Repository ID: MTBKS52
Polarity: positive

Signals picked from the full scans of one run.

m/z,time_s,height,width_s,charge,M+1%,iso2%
113.016,705,2.0e1,9,-,-,-
504.269,706,3.2e1,8,-,-,-
111.981,706,1.9e1,14,-,-,-
353.168,707,2.6e1,8,-,-,-
101.071,707,1.6e1,13,-,-,-
140.995,708,2.5e1,10,-,-,-
313.278,709,4.2e1,5,-,-,-
494.317,709,2.6e1,4,-,-,-
223.989,709,1.8e1,6,-,-,-
182.973,710,4.3e1,3,-,-,-
117.958,710,1.7e1,8,-,-,-
557.189,711,2.0e1,4,-,-,-
703.408,711,1.7e1,5,-,-,-
143.960,712,3.9e1,6,-,-,-
560.178,713,6.6e1,5,-,-,-
562.206,713,2.3e1,2,-,-,-
560.188,714,7.1e1,4,-,-,-
561.189,714,6.2e1,5,-,-,-
563.191,714,5.2e1,8,-,-,-
241.883,714,3.5e1,4,-,-,-
465.264,714,3.2e1,6,-,-,-
445.207,714,1.9e1,5,-,-,-
243.212,714,1.7e1,5,-,-,-
112.965,715,1.6e1,5,-,-,-
101.069,715,1.6e1,3,-,-,-
186.965,716,6.4e1,3,-,-,-
143.960,716,4.6e1,7,-,-,-
113.013,716,1.9e1,4,-,-,-
433.237,717,3.4e1,7,-,-,-
165.987,717,2.3e1,6,-,-,-
184.985,718,4.8e1,13,-,-,-
241.887,718,3.7e1,6,-,-,-
143.962,718,4.4e1,7,-,-,-
113.965,719,6.0e1,32,-,-,-
572.444,719,3.3e1,5,-,-,-
503.362,719,2.1e1,6,-,-,-
111.979,719,1.9e1,7,-,-,-
141.956,719,5.3e1,5,-,-,-
130.968,719,2.2e1,14,-,-,-
455.219,720,1.8e1,5,-,-,-
577.389,720,3.1e1,7,-,-,-
534.379,720,2.2e1,6,-,-,-
533.362,722,8.5e1,6,-,-,-
357.159,722,2.0e1,5,-,-,-
142.993,722,1.8e1,5,-,-,-
372.278,723,1.6e1,3,-,-,-
291.255,723,7.1e1,7,1,23,-
677.377,723,5.7e1,5,-,-,-
356.156,723,3.1e1,6,-,-,-
314.246,724,4.3e1,6,-,-,-
467.359,724,4.1e1,5,-,-,-
498.403,724,3.8e1,5,-,-,-
331.283,724,2.7e1,4,-,-,-
703.395,724,2.4e1,6,-,-,-
137.966,724,1.6e1,3,-,-,-
424.351,725,4.2e1,6,-,-,-
352.303,725,3.9e1,5,-,-,-
165.987,725,2.7e1,5,-,-,-
336.289,725,7.4e1,4,-,-,-
380.325,725,6.9e1,7,-,-,-
349.292,725,2.6e1,5,-,-,-
545.382,726,3.2e1,5,-,-,-
366.320,726,7.6e1,5,-,-,-
186.963,726,4.8e1,6,-,-,-
327.249,726,3.4e1,5,-,-,-
415.305,728,8.9e1,12,-,-,-
112.517,728,2.5e1,17,-,-,-
436.278,728,6.6e1,5,-,-,-
140.997,728,3.0e1,15,-,-,-
305.274,729,1.7e1,4,-,-,-
436.286,729,7.7e1,5,-,-,-
337.275,729,5.5e1,5,-,-,-
182.968,729,4.8e1,4,-,-,-
349.299,729,3.3e1,4,-,-,-
650.208,729,3.1e1,5,-,-,-
510.211,729,2.4e1,4,-,-,-
117.961,729,1.7e1,2,-,-,-
766.453,729,1.6e1,5,-,-,-
371.282,730,7.5e1,11,-,-,-
141.963,730,7.5e1,3,-,-,-
653.222,730,3.8e1,4,-,-,-
277.178,731,8.1e1,4,-,-,-
619.284,731,9.0e1,9,1,36,-
337.278,731,3.8e1,5,-,-,-
561.290,731,3.0e1,6,-,-,-
598.291,732,7.6e1,7,1,29,-
327.257,732,6.0e1,6,-,-,-
596.260,732,4.2e1,5,-,-,-
476.269,732,2.7e1,4,-,-,-
297.648,732,1.7e1,7,-,-,-
371.277,732,7.8e1,12,1,27,-
519.322,732,5.4e1,5,-,-,-
595.259,732,4.4e1,6,-,-,-
296.141,732,3.6e1,7,-,-,-
520.335,732,2.6e1,6,-,-,-
524.299,733,4.5e1,3,-,-,-
276.635,733,2.6e1,6,-,-,-
415.297,733,5.7e1,3,-,-,-
297.146,733,4.6e1,6,-,-,-
532.383,733,2.3e1,5,-,-,-
